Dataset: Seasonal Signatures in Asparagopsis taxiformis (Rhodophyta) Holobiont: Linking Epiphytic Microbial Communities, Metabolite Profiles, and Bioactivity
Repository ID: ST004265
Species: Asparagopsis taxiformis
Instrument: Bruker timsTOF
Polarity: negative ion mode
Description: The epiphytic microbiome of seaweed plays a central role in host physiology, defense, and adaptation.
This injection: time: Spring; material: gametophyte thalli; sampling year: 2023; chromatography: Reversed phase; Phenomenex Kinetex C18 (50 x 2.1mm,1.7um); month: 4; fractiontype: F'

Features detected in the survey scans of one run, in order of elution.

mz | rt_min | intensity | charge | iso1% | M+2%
281.2494 | 9.19 | 1.4e6 | 1 | 19 | 2
611.5452 | 9.19 | 2.3e4 | 1 | 43 | 14
468.2899 | 9.19 | 7.2e3 | - | - | -
432.2493 | 9.21 | 1.0e4 | - | - | -
434.2472 | 9.21 | 9.6e3 | - | - | -
444.2454 | 9.21 | 8.8e3 | - | - | -
124.9246 | 9.21 | 8.5e3 | - | - | -
126.9225 | 9.21 | 7.7e3 | - | - | -
496.3657 | 9.21 | 7.0e3 | - | - | -
470.2234 | 9.21 | 5.8e3 | - | - | -
295.2652 | 9.24 | 1.3e4 | 1 | 19 | -
461.3643 | 9.24 | 1.0e4 | - | - | -
695.3132 | 9.27 | 7.0e5 | 1 | 38 | 8
681.2976 | 9.27 | 3.2e5 | 1 | 36 | 9
499.3651 | 9.27 | 1.8e4 | - | - | -
671.2692 | 9.27 | 8.9e3 | 1 | 41 | -
447.1354 | 9.27 | 7.3e3 | - | - | -
700.3256 | 9.30 | 6.8e4 | 1 | 33 | 8
517.3398 | 9.30 | 1.3e4 | - | - | -
680.3192 | 9.30 | 1.1e4 | - | - | -
640.3039 | 9.30 | 5.9e3 | 1 | 34 | -
415.3074 | 9.34 | 9.0e4 | 1 | 27 | -
401.2915 | 9.34 | 2.9e4 | 1 | 25 | -
443.2430 | 9.34 | 2.8e4 | - | - | -
445.2406 | 9.34 | 1.3e4 | - | - | -
516.2892 | 9.34 | 7.9e3 | 1 | 45 | -
686.3098 | 9.37 | 1.2e5 | 1 | 30 | 6
467.2875 | 9.40 | 2.2e4 | - | - | -
172.9107 | 9.40 | 1.0e4 | - | - | -
307.2648 | 9.40 | 7.9e3 | 1 | 22 | -
407.2663 | 9.42 | 8.0e4 | 1 | 28 | 10
494.3500 | 9.42 | 9.5e3 | - | - | -
269.2493 | 9.47 | 1.9e5 | 1 | 18 | 2
599.5451 | 9.47 | 6.2e3 | 1 | 44 | -
453.2717 | 9.50 | 2.6e4 | 1 | 31 | -
479.3750 | 9.53 | 4.6e4 | 1 | 28 | -
305.2495 | 9.53 | 1.5e4 | 1 | 18 | -
465.3594 | 9.53 | 1.2e4 | - | - | -
369.3381 | 9.53 | 8.0e3 | - | - | -
242.1769 | 9.59 | 9.9e4 | - | - | -
